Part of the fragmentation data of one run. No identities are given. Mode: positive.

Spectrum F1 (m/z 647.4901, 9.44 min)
| m/z | rel. int. |
|---|---|
| 117.0787 | 2 |
| 119.0881 | 3 |
| 129.0371 | 3 |
| 147.1203 | 19 |
| 159.0255 | 3 |
| 189.1708 | 3 |
| 190.1405 | 2 |
| 219.1177 | 4 |
| 235.0577 | 11 |
| 235.0990 | 3 |
| 271.0924 | 3 |
| 273.1765 | 3 |
| 287.1592 | 4 |
| 291.1295 | 22 |
| 292.1344 | 5 |
| 293.1406 | 2 |
| 319.0547 | 3 |
| 347.1942 | 24 |
| 352.0283 | 4 |
| 385.8240 | 3 |
| 386.2561 | 3 |
| 423.2234 | 3 |
| 441.3182 | 9 |
| 442.3271 | 5 |
| 471.1814 | 2 |
| 533.0652 | 2 |
| 645.5211 | 4 |
| 647.4896 | 100 |

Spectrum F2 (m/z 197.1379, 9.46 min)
| m/z | rel. int. |
|---|---|
| 83.0687 | 12 |
| 90.9866 | 12 |
| 109.0671 | 11 |
| 110.1036 | 11 |
| 163.0688 | 20 |
| 166.0892 | 16 |
| 168.0784 | 12 |
| 168.1804 | 11 |
| 173.0859 | 11 |
| 179.1048 | 13 |
| 180.1142 | 12 |
| 181.1119 | 16 |
| 181.1355 | 13 |
| 181.1465 | 15 |
| 182.1562 | 13 |
| 190.0719 | 11 |
| 190.1080 | 12 |
| 190.9081 | 49 |
| 192.9083 | 13 |
| 194.1015 | 12 |
| 197.1393 | 100 |

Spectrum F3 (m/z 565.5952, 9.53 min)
| m/z | rel. int. |
|---|---|
| 281.3109 | 15 |
| 282.2929 | 100 |
| 283.2953 | 10 |
| 299.3192 | 31 |
| 300.3225 | 6 |
| 309.3409 | 23 |
| 310.3275 | 96 |
| 311.3295 | 24 |
| 312.3252 | 4 |
| 327.3519 | 32 |
| 328.3529 | 3 |
| 565.5950 | 48 |

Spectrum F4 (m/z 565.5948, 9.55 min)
| m/z | rel. int. |
|---|---|
| 281.3082 | 23 |
| 282.2935 | 96 |
| 283.2954 | 20 |
| 284.2999 | 4 |
| 299.3211 | 47 |
| 300.3262 | 9 |
| 309.3425 | 25 |
| 310.3247 | 100 |
| 311.3272 | 19 |
| 327.3519 | 42 |
| 328.3581 | 11 |
| 495.2893 | 5 |
| 547.5800 | 4 |
| 565.5964 | 81 |

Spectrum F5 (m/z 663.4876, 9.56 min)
| m/z | rel. int. |
|---|---|
| 147.1250 | 5 |
| 251.0587 | 24 |
| 307.1258 | 6 |
| 327.0941 | 56 |
| 328.0971 | 11 |
| 383.1596 | 57 |
| 384.1606 | 15 |
| 385.1662 | 3 |
| 439.2250 | 89 |
| 440.2310 | 25 |
| 495.2906 | 83 |
| 496.2959 | 24 |
| 497.2958 | 3 |
| 551.3544 | 43 |
| 552.3608 | 12 |
| 607.4207 | 95 |
| 608.4271 | 34 |
| 609.4283 | 6 |
| 663.4871 | 100 |

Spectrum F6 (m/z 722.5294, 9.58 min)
| m/z | rel. int. |
|---|---|
| 251.0596 | 7 |
| 327.0931 | 15 |
| 328.0942 | 3 |
| 383.1616 | 11 |
| 439.2251 | 27 |
| 440.2265 | 8 |
| 495.2906 | 47 |
| 496.2945 | 14 |
| 551.3557 | 9 |
| 552.3613 | 3 |
| 607.4234 | 15 |
| 608.4253 | 6 |
| 663.4871 | 48 |
| 664.4907 | 22 |
| 665.4915 | 5 |
| 685.4708 | 100 |
| 686.4738 | 25 |

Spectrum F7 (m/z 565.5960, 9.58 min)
| m/z | rel. int. |
|---|---|
| 281.3080 | 23 |
| 282.2935 | 100 |
| 283.2965 | 27 |
| 299.3226 | 32 |
| 300.3199 | 9 |
| 309.3435 | 22 |
| 310.3261 | 91 |
| 311.3281 | 17 |
| 327.3534 | 31 |
| 328.3613 | 7 |
| 565.5958 | 57 |

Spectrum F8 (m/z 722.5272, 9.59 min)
| m/z | rel. int. |
|---|---|
| 251.0571 | 5 |
| 327.0931 | 14 |
| 328.0986 | 3 |
| 383.1602 | 7 |
| 439.2238 | 14 |
| 440.2326 | 5 |
| 495.2909 | 37 |
| 496.2937 | 13 |
| 551.3595 | 9 |
| 607.4198 | 9 |
| 663.4879 | 42 |
| 664.4908 | 16 |
| 685.4713 | 100 |
| 686.4750 | 32 |

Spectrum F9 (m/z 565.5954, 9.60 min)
| m/z | rel. int. |
|---|---|
| 281.3088 | 21 |
| 282.2925 | 100 |
| 283.2961 | 19 |
| 299.3193 | 33 |
| 300.3206 | 5 |
| 309.3434 | 20 |
| 310.3259 | 92 |
| 311.3296 | 19 |
| 327.3525 | 29 |
| 328.3576 | 7 |
| 565.5949 | 47 |

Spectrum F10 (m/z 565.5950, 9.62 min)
| m/z | rel. int. |
|---|---|
| 281.3081 | 24 |
| 282.2924 | 100 |
| 283.2963 | 16 |
| 299.3207 | 41 |
| 300.3228 | 6 |
| 309.3419 | 19 |
| 310.3260 | 97 |
| 311.3275 | 19 |
| 327.3529 | 33 |
| 328.3566 | 7 |
| 565.5949 | 73 |

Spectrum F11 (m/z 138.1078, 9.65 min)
| m/z | rel. int. |
|---|---|
| 79.0325 | 22 |
| 96.0560 | 13 |
| 98.1100 | 11 |
| 121.0830 | 15 |
| 138.1079 | 100 |

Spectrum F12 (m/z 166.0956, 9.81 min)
| m/z | rel. int. |
|---|---|
| 92.9548 | 4 |
| 107.0520 | 4 |
| 107.0721 | 5 |
| 120.0858 | 100 |
| 121.0938 | 8 |
| 123.0552 | 4 |
| 124.0920 | 20 |
| 125.0890 | 14 |
| 148.0956 | 8 |
| 149.0584 | 6 |

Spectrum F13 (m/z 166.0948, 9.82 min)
| m/z | rel. int. |
|---|---|
| 83.0609 | 4 |
| 103.0588 | 7 |
| 120.0861 | 100 |
| 124.0930 | 11 |
| 125.0858 | 3 |
| 149.0673 | 5 |
| 166.0972 | 29 |

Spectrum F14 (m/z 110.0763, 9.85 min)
| m/z | rel. int. |
|---|---|
| 97.0151 | 9 |
| 97.0463 | 9 |
| 110.0749 | 100 |

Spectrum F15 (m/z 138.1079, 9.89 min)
| m/z | rel. int. |
|---|---|
| 80.9523 | 6 |
| 83.0640 | 7 |
| 96.0648 | 5 |
| 97.0836 | 11 |
| 110.0783 | 9 |
| 118.0718 | 6 |
| 120.0495 | 7 |
| 120.0703 | 7 |
| 123.0863 | 8 |
| 138.1089 | 100 |

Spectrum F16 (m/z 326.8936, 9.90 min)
| m/z | rel. int. |
|---|---|
| 90.9804 | 100 |
| 91.0598 | 11 |
| 116.0777 | 11 |
| 144.0804 | 8 |
| 157.0664 | 8 |
| 158.9747 | 29 |
| 160.0502 | 13 |
| 186.0725 | 7 |
| 186.2338 | 12 |
| 197.0799 | 10 |
| 204.0292 | 9 |
| 211.1194 | 11 |
| 214.1054 | 7 |
| 242.8990 | 10 |
| 243.8960 | 10 |
| 255.1377 | 7 |
| 263.9007 | 10 |
| 268.1371 | 9 |
| 279.9210 | 8 |
| 285.0909 | 8 |
| 290.2711 | 11 |
| 292.1233 | 9 |
| 306.0020 | 10 |
| 308.1429 | 10 |
| 310.1449 | 30 |
| 325.1469 | 7 |
| 325.1739 | 15 |
| 325.3292 | 8 |

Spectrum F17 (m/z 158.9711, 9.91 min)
| m/z | rel. int. |
|---|---|
| 90.9802 | 100 |
| 102.0727 | 12 |
| 114.0981 | 10 |
| 132.0795 | 8 |
| 158.9689 | 7 |

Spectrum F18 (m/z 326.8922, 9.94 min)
| m/z | rel. int. |
|---|---|
| 90.9808 | 100 |
| 92.9847 | 9 |
| 120.0846 | 14 |
| 131.0592 | 6 |
| 158.9719 | 70 |
| 159.9752 | 6 |
| 161.0812 | 9 |
| 169.1379 | 10 |
| 176.0557 | 15 |
| 176.9822 | 12 |
| 179.0754 | 6 |
| 184.9904 | 5 |
| 190.1532 | 4 |
| 191.1228 | 6 |
| 198.1885 | 10 |
| 227.1181 | 10 |
| 244.1380 | 7 |
| 245.8869 | 7 |
| 261.9160 | 9 |
| 267.0819 | 10 |
| 270.2584 | 10 |
| 283.3279 | 7 |
| 284.3448 | 13 |
| 307.0015 | 7 |
| 310.1439 | 8 |
| 325.1711 | 8 |
| 325.2579 | 11 |
| 325.3445 | 6 |

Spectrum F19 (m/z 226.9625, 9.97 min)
| m/z | rel. int. |
|---|---|
| 83.0902 | 11 |
| 86.0886 | 10 |
| 90.9804 | 100 |
| 111.1230 | 21 |
| 116.9957 | 8 |
| 121.1070 | 14 |
| 142.0930 | 9 |
| 143.9658 | 15 |
| 148.0960 | 15 |
| 154.1614 | 7 |
| 158.9679 | 42 |
| 160.1058 | 6 |
| 173.1156 | 11 |
| 184.0755 | 5 |
| 184.0990 | 10 |
| 184.2155 | 33 |
| 185.1319 | 9 |
| 185.2180 | 10 |
| 186.1084 | 14 |
| 187.1369 | 12 |
| 210.1151 | 8 |
| 212.1444 | 9 |
| 213.1104 | 10 |
| 225.1293 | 25 |

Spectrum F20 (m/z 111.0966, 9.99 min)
| m/z | rel. int. |
|---|---|
| 79.0056 | 4 |
| 83.0643 | 6 |
| 87.0034 | 4 |
| 93.0471 | 8 |
| 96.0703 | 11 |
| 97.0125 | 4 |
| 98.0088 | 6 |
| 106.0183 | 10 |
| 111.0969 | 100 |

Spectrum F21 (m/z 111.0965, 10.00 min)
| m/z | rel. int. |
|---|---|
| 83.0638 | 3 |
| 88.0078 | 2 |
| 89.0071 | 3 |
| 96.0706 | 2 |
| 97.0134 | 8 |
| 98.0073 | 5 |
| 107.0172 | 4 |
| 111.0960 | 100 |

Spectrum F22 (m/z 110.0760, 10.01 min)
| m/z | rel. int. |
|---|---|
| 88.0081 | 9 |
| 93.0502 | 5 |
| 97.0134 | 3 |
| 110.0763 | 100 |

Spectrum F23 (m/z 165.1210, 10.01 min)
| m/z | rel. int. |
|---|---|
| 83.0654 | 8 |
| 84.0677 | 7 |
| 97.0378 | 5 |
| 103.0561 | 5 |
| 106.0734 | 6 |
| 107.0783 | 4 |
| 108.0877 | 5 |
| 109.0804 | 6 |
| 116.9586 | 8 |
| 120.0854 | 3 |
| 123.0976 | 3 |
| 124.0918 | 13 |
| 125.0925 | 24 |
| 126.0573 | 4 |
| 132.0726 | 6 |
| 137.0942 | 6 |
| 147.0983 | 12 |
| 148.0945 | 21 |
| 165.1204 | 100 |

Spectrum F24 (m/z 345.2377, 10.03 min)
| m/z | rel. int. |
|---|---|
| 83.0691 | 7 |
| 86.1002 | 23 |
| 95.0666 | 5 |
| 110.0755 | 100 |
| 116.0780 | 19 |
| 120.0857 | 20 |
| 125.1141 | 8 |
| 130.0705 | 7 |
| 134.1118 | 5 |
| 142.1030 | 5 |
| 178.1422 | 24 |
| 183.1548 | 16 |
| 186.1430 | 14 |
| 208.8575 | 5 |
| 211.1555 | 12 |
| 214.1435 | 6 |
| 215.1410 | 5 |
| 216.1405 | 5 |
| 223.1674 | 39 |
| 224.1709 | 9 |
| 229.1665 | 68 |
| 230.1698 | 14 |
| 231.1726 | 5 |
| 251.1636 | 79 |
| 252.1628 | 6 |
| 278.1606 | 5 |
| 295.0541 | 5 |
| 324.2469 | 7 |

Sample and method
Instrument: maXis
Study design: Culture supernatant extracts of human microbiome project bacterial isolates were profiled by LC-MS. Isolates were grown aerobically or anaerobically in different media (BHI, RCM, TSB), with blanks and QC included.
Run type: blank
Method: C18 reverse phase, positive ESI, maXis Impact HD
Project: HMP cultures full set
